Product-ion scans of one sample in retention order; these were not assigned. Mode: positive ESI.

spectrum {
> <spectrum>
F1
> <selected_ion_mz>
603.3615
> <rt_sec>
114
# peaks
> 301.1403|23
> 323.1871|6
> 325.2118|100
> 486.2620|4
> 585.4343|5
}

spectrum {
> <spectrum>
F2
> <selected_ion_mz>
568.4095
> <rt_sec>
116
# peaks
> 184.0737|10
> 492.3466|6
> 510.3589|100
> 568.4116|16
}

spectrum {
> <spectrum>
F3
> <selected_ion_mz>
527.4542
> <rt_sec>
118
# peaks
> 89.0607|16
> 133.0849|28
> 134.0880|9
> 177.1121|14
> 178.1152|5
> 239.1510|4
> 327.2030|83
> 328.2059|100
> 510.1933|13
> 510.4109|38
}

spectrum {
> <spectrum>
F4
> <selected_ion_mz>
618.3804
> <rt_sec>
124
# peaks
> 88.1128|26
> 531.2748|2
> 618.3806|100
}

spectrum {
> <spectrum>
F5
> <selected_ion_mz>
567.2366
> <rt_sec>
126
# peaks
> 59.0622|12
> 288.1820|1
> 319.1831|1
> 507.3484|4
> 509.3799|8
> 523.2011|1
> 526.2444|3
> 532.4355|2
> 532.4612|3
> 549.3670|1
> 549.4653|3
> 550.3367|2
> 550.4564|4
> 567.2402|100
}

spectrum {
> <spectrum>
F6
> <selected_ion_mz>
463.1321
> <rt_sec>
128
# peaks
> 149.0417|36
> 167.0525|14
> 207.0314|44
> 223.0634|83
> 248.9952|20
> 281.0532|100
> 297.0671|29
> 297.0903|71
> 341.0070|26
> 343.1947|21
> 355.0737|61
> 371.1004|11
> 403.3571|17
> 419.3252|23
> 445.0986|18
> 445.1179|29
> 445.3651|18
> 446.1145|18
}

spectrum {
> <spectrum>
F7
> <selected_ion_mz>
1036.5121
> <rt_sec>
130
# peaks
> 397.2045|5
> 531.2759|100
> 548.3018|52
> 1036.5171|55
}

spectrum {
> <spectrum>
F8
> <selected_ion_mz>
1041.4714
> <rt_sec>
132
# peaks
> 510.3587|12
> 511.3663|9
> 553.2571|100
> 1041.4739|66
}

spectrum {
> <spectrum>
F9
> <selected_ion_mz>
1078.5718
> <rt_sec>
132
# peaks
> 397.2018|5
> 531.2774|100
> 546.3545|9
> 547.3590|11
> 548.3024|49
> 589.3307|10
> 590.3342|16
> 1078.5782|74
}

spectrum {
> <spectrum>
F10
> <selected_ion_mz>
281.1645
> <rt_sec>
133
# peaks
> 123.0334|4
> 149.0227|47
> 150.0253|73
> 151.0276|100
> 206.0912|10
> 207.0899|20
> 281.1637|23
}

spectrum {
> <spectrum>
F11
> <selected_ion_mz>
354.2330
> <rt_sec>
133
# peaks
> 295.1961|100
> 296.1919|12
> 313.2164|6
> 336.2336|5
> 354.2278|41
}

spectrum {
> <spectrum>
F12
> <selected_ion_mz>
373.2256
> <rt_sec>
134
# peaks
> 59.0609|4
> 95.0861|5
> 109.1045|10
> 163.1398|6
> 246.2354|16
> 264.2410|28
> 284.2729|6
> 295.1945|100
> 313.2052|7
> 313.2213|4
> 338.2805|28
> 340.2412|6
> 355.2190|22
> 355.2971|4
> 356.1077|11
> 356.2941|37
}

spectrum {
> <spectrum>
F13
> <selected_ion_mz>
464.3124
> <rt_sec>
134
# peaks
> 88.1132|2
> 163.1447|1
> 171.1366|5
> 171.1497|1
> 193.1263|1
> 223.1666|2
> 292.3004|19
> 310.3071|9
> 383.3184|1
> 383.3419|2
> 390.2785|2
> 393.3176|1
> 401.3476|4
> 411.3333|2
> 429.3408|5
> 446.3054|11
> 447.3514|7
> 464.3164|100
}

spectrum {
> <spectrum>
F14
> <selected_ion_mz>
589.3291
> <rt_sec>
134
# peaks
> 59.0624|14
> 311.2567|1
> 531.2734|1
> 587.4478|1
> 589.3299|100
}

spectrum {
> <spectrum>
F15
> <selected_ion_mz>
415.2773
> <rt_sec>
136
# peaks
> 119.0857|5
> 295.1945|100
> 313.2048|5
> 355.2203|27
}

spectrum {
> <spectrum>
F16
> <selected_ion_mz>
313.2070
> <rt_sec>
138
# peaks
> 91.0541|87
> 149.0228|92
> 205.0857|32
> 239.0708|9
> 295.1937|100
> 296.1981|6
}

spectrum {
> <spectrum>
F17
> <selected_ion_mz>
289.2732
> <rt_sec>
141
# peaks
> 71.0508|9
> 89.0574|5
> 97.0677|11
> 107.0760|37
> 121.1015|6
> 254.2248|18
> 271.2332|18
> 289.2768|100
}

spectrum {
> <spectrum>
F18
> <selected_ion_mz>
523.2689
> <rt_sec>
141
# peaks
> 59.0613|8
> 104.1057|3
> 105.1059|2
> 133.0950|3
> 184.0749|24
> 185.0790|4
> 235.1559|4
> 263.2363|2
> 391.3582|2
> 403.2271|2
> 469.3996|6
> 487.4183|15
> 505.3431|4
> 505.3624|2
> 505.4277|29
> 506.3452|2
> 506.3745|7
> 523.2732|100
}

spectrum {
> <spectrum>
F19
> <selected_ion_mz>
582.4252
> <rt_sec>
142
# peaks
> 184.0729|11
> 506.3634|8
> 524.3735|100
> 582.4279|14
}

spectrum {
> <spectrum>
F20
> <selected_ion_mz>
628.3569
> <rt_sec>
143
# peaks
> 89.0582|5
> 104.1066|4
> 133.0846|11
> 177.1118|7
> 221.1360|4
> 415.2566|45
> 465.2365|21
> 487.2832|27
> 546.3564|100
> 568.3409|10
> 611.4771|24
> 628.3560|71
}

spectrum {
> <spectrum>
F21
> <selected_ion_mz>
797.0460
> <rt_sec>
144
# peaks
> 184.0733|4
> 487.2829|14
> 524.3718|69
> 546.3543|100
> 797.0418|55
}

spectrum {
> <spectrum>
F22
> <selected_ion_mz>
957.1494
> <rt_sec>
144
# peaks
> 104.1062|4
> 487.2833|6
> 546.3561|33
> 547.3506|2
> 562.3275|1
> 675.2321|2
> 816.0225|14
> 816.5241|2
> 901.4571|2
> 901.4868|1
> 957.1515|100
}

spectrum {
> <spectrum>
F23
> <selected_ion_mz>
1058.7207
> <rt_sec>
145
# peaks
> 524.3718|8
> 546.3529|4
> 1047.7380|34
> 1048.7446|3
> 1058.7269|100
}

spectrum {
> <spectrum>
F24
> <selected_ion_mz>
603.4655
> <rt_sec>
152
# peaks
> 321.2112|100
}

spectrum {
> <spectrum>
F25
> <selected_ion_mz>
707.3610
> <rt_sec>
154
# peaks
> 59.0626|1
> 71.0620|16
> 327.2305|2
> 587.3274|1
> 587.4984|2
> 625.4637|1
> 637.3116|3
> 647.1672|1
> 647.2921|2
> 647.4096|2
> 659.2706|1
> 659.2932|1
> 659.3085|1
> 705.1331|1
> 705.1864|1
> 707.3666|100
}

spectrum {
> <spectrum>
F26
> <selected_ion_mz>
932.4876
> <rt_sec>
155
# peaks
> 581.2469|9
> 637.3097|100
> 654.3346|49
> 932.4890|11
}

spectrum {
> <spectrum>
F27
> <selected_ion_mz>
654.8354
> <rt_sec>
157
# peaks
> 337.0241|5
> 393.0867|4
> 525.1823|15
> 581.2449|51
> 582.2488|14
> 637.3073|100
> 638.3121|44
}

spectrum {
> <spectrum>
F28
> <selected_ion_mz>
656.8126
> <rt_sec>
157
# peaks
> 525.1826|6
> 527.1838|7
> 581.2452|29
> 582.2506|7
> 583.2491|31
> 637.3078|92
> 638.3171|4
> 639.3141|100
> 640.3124|10
> 648.3009|5
> 654.3347|14
> 656.8130|37
}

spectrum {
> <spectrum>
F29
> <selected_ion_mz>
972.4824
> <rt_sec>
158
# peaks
> 581.2452|16
> 637.3086|100
> 638.3126|9
> 654.3364|37
> 972.4871|31
}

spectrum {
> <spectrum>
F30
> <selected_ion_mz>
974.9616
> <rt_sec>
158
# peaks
> 581.2475|12
> 637.3081|100
> 638.3132|13
> 639.3156|5
> 654.3337|21
> 659.2896|69
> 660.2974|5
> 966.4456|5
> 974.9639|87
}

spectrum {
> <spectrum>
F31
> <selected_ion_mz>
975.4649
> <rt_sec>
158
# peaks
> 581.2458|10
> 582.2470|3
> 637.3073|78
> 638.3117|37
> 654.3340|20
> 655.3389|9
> 659.2889|55
> 660.2919|31
> 966.9427|3
> 975.4657|100
}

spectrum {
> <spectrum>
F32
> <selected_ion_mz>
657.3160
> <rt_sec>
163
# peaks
> 528.1926|4
> 583.2527|8
> 584.2565|22
> 637.3160|4
> 638.3128|4
> 639.3163|5
> 640.3147|100
}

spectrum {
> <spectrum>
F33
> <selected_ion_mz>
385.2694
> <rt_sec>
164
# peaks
> 59.0615|90
> 62.9799|18
> 81.0728|14
> 88.1117|18
> 97.1022|15
> 109.0997|12
> 156.9586|14
> 251.1276|30
> 289.9290|32
> 303.1600|44
> 324.3080|20
> 324.3268|100
> 350.3148|31
> 367.2971|22
> 367.3250|51
> 368.3149|36
> 368.3352|15
> 368.4076|12
}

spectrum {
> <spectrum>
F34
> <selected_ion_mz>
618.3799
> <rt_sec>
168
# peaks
> 88.1126|23
> 337.2335|3
> 338.2408|2
> 339.2455|3
> 340.2525|3
> 531.2754|4
> 600.4804|1
> 616.4229|1
> 618.3755|100
}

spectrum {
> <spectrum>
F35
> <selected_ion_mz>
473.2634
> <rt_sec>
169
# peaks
> 59.0625|100
> 88.1181|8
> 324.3344|12
> 350.8521|8
> 413.2460|14
> 413.2592|14
> 455.3540|22
> 456.3680|23
}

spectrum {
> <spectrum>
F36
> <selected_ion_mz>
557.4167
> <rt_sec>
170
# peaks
> 133.0869|8
> 159.0798|8
> 177.1113|6
> 219.1732|4
> 221.1376|7
> 484.1980|6
> 484.2372|4
> 539.4543|12
> 540.2609|100
> 548.8980|42
}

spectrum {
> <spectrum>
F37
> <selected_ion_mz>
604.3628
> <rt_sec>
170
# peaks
> 74.0967|11
> 88.1143|3
> 305.2669|3
> 321.2660|3
> 323.2781|29
> 323.2985|7
> 324.2749|29
> 325.2679|18
> 326.2777|17
> 441.3440|3
> 531.2718|9
> 544.3368|6
> 546.3489|6
> 569.3311|6
> 569.4455|5
> 586.5144|5
> 587.4528|17
> 604.3676|100
}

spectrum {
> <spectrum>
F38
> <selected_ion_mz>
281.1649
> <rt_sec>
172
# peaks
> 123.0323|4
> 149.0230|54
> 150.0268|70
> 151.0283|100
> 206.0914|9
> 207.0922|18
> 245.2299|4
> 263.2364|8
> 281.1665|30
}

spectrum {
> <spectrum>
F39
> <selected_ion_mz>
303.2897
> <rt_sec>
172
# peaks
> 59.0610|18
> 88.1149|22
> 107.0733|37
> 138.9682|28
> 180.9736|8
> 198.8962|17
> 268.1884|10
> 268.2057|39
> 285.1637|100
> 286.2480|30
}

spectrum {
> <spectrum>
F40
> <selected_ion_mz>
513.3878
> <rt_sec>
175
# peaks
> 89.0615|4
> 104.1095|1
> 117.0892|2
> 133.0883|10
> 177.1134|5
> 199.1264|2
> 205.1728|2
> 221.1433|2
> 243.1467|2
> 313.3100|2
> 384.2378|8
> 392.7456|5
> 459.2743|2
> 460.3662|3
> 496.3611|4
> 496.3925|2
> 504.8733|34
> 513.3892|100
}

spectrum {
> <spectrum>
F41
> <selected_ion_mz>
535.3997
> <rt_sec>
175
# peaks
> 59.0633|2
> 89.0598|2
> 119.0823|2
> 133.0824|2
> 133.0918|3
> 237.1929|2
> 279.2305|5
> 313.3181|2
> 434.1552|4
> 499.4355|2
> 517.4272|2
> 517.4449|5
> 517.4866|2
> 518.2396|2
> 518.4328|9
> 518.4554|2
> 526.8882|21
> 535.4004|100
}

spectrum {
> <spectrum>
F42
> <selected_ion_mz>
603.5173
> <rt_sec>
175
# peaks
> 59.0625|1
> 228.9961|1
> 321.2667|1
> 323.2770|16
> 325.2734|2
> 435.1738|2
> 541.3808|2
> 543.3544|2
> 543.3845|1
> 545.2940|1
> 562.2221|1
> 562.2628|1
> 585.4922|1
> 586.3853|1
> 601.5753|1
> 601.6169|1
> 603.5128|100
}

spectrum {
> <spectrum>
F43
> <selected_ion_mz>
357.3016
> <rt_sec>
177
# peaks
> 73.0469|8
> 81.0724|9
> 109.1046|10
> 121.0987|25
> 135.1210|17
> 177.1728|13
> 209.1777|7
> 247.2459|34
> 265.2574|88
> 265.2784|8
> 268.9951|32
> 297.2749|12
> 325.2721|13
> 338.9722|18
> 339.2917|100
> 340.3361|42
> 340.3620|11
> 357.3029|95
}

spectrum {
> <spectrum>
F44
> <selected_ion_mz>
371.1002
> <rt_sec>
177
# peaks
> 59.0638|55
> 73.0501|8
> 88.1124|24
> 101.0563|5
> 111.0434|16
> 129.0513|26
> 147.0688|7
> 166.9551|7
> 250.9692|14
> 267.0060|50
> 281.0488|18
> 329.2117|10
> 353.3038|34
> 355.0661|100
> 371.0960|41
}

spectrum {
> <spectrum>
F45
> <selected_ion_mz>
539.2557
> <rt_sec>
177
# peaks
> 107.0510|3
> 131.0880|3
> 159.0802|24
> 175.0153|6
> 184.0735|7
> 185.0779|2
> 231.0784|7
> 253.1272|6
> 261.0993|2
> 302.2220|3
> 481.2868|2
> 483.1932|7
> 486.4005|4
> 503.3988|3
> 504.4176|2
> 521.3685|5
> 522.4305|13
> 539.2581|100
}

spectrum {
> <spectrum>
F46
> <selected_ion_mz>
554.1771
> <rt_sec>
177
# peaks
> 207.0322|8
> 223.0641|23
> 266.9981|15
> 281.0527|19
> 297.0842|5
> 355.0708|65
> 371.1027|100
> 519.1464|7
> 537.1526|10
> 537.4399|6
> 554.1774|30
}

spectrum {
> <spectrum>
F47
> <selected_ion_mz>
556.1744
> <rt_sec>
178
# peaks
> 159.0817|12
> 223.0623|13
> 225.0604|11
> 266.9984|6
> 268.9962|10
> 281.0517|7
> 283.0510|10
> 343.0228|6
> 355.0731|16
> 356.0701|15
> 357.0701|46
> 371.1018|28
> 372.1011|19
> 373.1010|85
> 483.1949|7
> 539.1415|12
> 539.2548|100
> 556.1773|49
}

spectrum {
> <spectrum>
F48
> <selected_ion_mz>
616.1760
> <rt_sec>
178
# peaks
> 86.0718|2
> 161.1341|1
> 171.1400|1
> 175.1515|1
> 199.0219|1
> 281.2433|1
> 282.2464|2
> 300.2708|1
> 301.2585|2
> 317.2651|2
> 318.2777|1
> 319.2597|1
> 319.2780|1
> 498.1542|2
> 557.1625|13
> 581.4246|1
> 599.4205|1
> 616.1780|100
}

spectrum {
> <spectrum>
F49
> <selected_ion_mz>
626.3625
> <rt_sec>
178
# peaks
> 88.1135|11
> 167.0725|4
> 279.2436|1
> 433.3683|20
> 527.4699|2
> 555.4628|1
> 555.4811|1
> 573.4543|1
> 609.2745|2
> 609.3905|15
> 609.4644|1
> 609.5049|3
> 626.3636|100
}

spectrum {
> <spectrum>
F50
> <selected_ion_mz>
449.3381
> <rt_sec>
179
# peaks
> 59.0617|100
> 414.3472|8
> 431.3411|12
}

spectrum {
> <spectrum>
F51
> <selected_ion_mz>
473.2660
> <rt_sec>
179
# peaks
> 59.0630|12
> 88.1127|7
> 406.3459|1
> 413.2388|2
> 413.2682|1
> 414.2766|2
> 420.3893|3
> 420.4102|1
> 456.3891|4
> 473.2658|100
}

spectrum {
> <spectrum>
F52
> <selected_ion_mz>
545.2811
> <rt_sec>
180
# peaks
> 183.0421|12
> 229.0020|25
> 379.1060|9
> 435.1710|100
> 545.2806|43
}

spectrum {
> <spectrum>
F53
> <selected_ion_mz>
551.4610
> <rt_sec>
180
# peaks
> 356.0650|6
> 400.2180|6
> 401.3468|5
> 491.3574|4
> 497.4222|10
> 515.4127|14
> 515.4567|6
> 515.4823|4
> 533.4618|100
> 534.2703|7
> 534.2919|12
> 534.3228|9
> 534.4648|5
}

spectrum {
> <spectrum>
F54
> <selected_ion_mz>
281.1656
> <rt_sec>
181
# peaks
> 121.0273|6
> 149.0226|61
> 150.0254|95
> 151.0278|100
> 206.0883|9
> 207.0913|20
> 281.1678|30
}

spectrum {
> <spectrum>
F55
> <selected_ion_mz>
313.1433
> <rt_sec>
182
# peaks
> 59.0624|7
> 65.0360|5
> 91.0542|89
> 149.0238|100
> 205.0865|32
> 281.2363|12
> 295.2182|4
> 296.1915|8
}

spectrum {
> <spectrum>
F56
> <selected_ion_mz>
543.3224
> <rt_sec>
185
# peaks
> 59.0622|54
> 59.0651|19
> 129.0994|21
> 245.1477|100
> 361.3081|12
> 472.4176|40
> 481.2227|40
> 483.2064|80
> 490.4264|27
> 508.4474|14
> 525.4605|42
> 526.4406|98
}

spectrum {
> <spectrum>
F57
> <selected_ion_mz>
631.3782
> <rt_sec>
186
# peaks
> 59.0624|4
> 100.1102|1
> 455.3562|2
> 511.1738|2
> 614.1697|1
> 614.3569|1
> 631.3785|100
}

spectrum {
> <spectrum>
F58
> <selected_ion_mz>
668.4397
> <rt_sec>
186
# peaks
> 59.0617|26
> 88.1103|1
> 608.2656|8
> 608.3144|8
> 608.4014|15
> 608.4797|11
> 651.4929|20
> 668.4415|100
}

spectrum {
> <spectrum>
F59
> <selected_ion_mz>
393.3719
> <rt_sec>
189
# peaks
> 149.0226|31
> 150.0256|31
> 151.0280|15
> 151.0968|5
> 167.0296|8
> 169.0382|5
> 351.3059|16
> 352.3120|100
> 393.3734|22
}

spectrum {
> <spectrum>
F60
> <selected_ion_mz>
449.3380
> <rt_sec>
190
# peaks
> 59.0619|31
> 104.9930|3
> 243.0172|4
> 307.2486|6
> 315.2314|2
> 367.2819|58
> 389.2623|18
> 393.0692|3
> 414.3351|3
> 431.3555|3
> 449.3422|100
}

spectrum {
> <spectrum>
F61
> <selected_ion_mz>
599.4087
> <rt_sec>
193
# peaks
> 219.1741|85
> 220.1775|100
> 221.1818|38
> 526.3199|4
> 528.4907|4
> 546.4990|7
> 581.4566|5
> 582.3828|16
}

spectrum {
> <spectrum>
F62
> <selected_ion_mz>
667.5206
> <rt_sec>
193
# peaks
> 309.2101|18
> 323.2263|13
> 327.2295|1
> 383.2494|4
> 607.5010|11
> 667.5232|100
}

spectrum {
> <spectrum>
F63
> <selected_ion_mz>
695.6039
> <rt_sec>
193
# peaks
> 351.3078|100
> 580.5414|27
> 635.4480|8
> 695.5961|50
}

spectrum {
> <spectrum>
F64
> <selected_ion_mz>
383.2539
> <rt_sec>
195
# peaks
> 301.1421|16
> 323.2257|100
> 341.2401|5
> 383.2537|53
}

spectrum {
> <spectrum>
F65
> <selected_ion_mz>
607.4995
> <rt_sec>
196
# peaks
> 301.1412|100
> 323.2263|29
> 329.2419|61
> 547.2466|4
> 607.4958|71
}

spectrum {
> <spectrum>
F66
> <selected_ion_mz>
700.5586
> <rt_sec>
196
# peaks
> 133.0869|2
> 301.1475|3
> 302.1430|3
> 357.3399|4
> 637.4195|2
> 641.3791|5
> 659.2893|51
> 683.5294|10
> 700.5622|100
}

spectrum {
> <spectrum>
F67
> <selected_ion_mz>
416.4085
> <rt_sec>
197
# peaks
> 119.0879|6
> 139.1178|5
> 163.1450|5
> 209.1919|4
> 223.2066|4
> 263.2278|5
> 265.2416|5
> 281.2480|17
> 299.2535|15
> 345.3630|16
> 363.3645|36
> 381.3338|6
> 381.3714|100
> 399.3241|6
> 399.3448|12
> 416.4054|18
}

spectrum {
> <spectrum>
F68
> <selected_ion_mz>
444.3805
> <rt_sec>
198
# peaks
> 59.0623|31
> 185.1222|2
> 310.2187|1
> 323.2256|3
> 324.2299|11
> 381.3696|2
> 384.2673|2
> 395.3232|2
> 409.3645|3
> 427.3778|5
> 444.3808|100
}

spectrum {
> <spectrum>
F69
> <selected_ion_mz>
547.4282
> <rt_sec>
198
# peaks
> 59.0660|2
> 269.1388|2
> 295.2285|1
> 329.2519|2
> 383.2419|2
> 392.4019|6
> 410.4102|4
> 413.2778|2
> 445.2283|2
> 487.2326|15
> 487.2809|2
> 488.2764|6
> 503.1848|3
> 512.3957|3
> 529.4231|2
> 530.3506|6
> 530.4567|12
> 547.4298|100
}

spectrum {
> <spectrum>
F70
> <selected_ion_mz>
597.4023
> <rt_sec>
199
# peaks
> 219.1737|100
> 319.2258|9
> 544.4823|6
> 561.4901|5
> 562.4928|27
> 579.5004|8
> 580.3784|9
> 580.5026|10
}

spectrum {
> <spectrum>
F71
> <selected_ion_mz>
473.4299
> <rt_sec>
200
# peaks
> 59.0619|72
> 88.1140|35
> 249.0291|8
> 301.1438|9
> 413.2675|100
> 414.2766|11
> 420.4008|10
> 438.4038|16
> 456.2555|9
> 456.3842|12
}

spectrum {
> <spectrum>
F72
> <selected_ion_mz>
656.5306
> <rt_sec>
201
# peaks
> 583.2830|8
> 639.3386|100
}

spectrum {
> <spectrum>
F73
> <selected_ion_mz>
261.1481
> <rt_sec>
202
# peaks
> 98.9746|100
> 99.9747|28
> 99.9853|8
> 139.9993|52
> 141.0258|12
> 159.0004|52
> 159.0388|32
> 160.0063|19
> 160.0344|65
> 201.0237|44
> 201.0597|51
> 226.1490|31
}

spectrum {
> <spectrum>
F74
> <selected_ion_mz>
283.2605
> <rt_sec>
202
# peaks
> 57.0723|4
> 102.9667|6
> 114.9628|100
> 127.0805|6
> 139.0807|20
> 150.0240|7
> 151.0302|38
> 152.0422|49
> 153.0328|28
> 158.0489|28
> 171.0181|37
> 199.1474|16
> 227.0934|25
> 283.2627|28
}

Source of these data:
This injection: run type: pooled QC; method: reversed-phase LC-MS positive mode QTOF
Title: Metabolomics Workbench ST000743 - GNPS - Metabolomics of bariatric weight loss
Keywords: Metabolomics Workbench, ST000743, MS analysis
Accession: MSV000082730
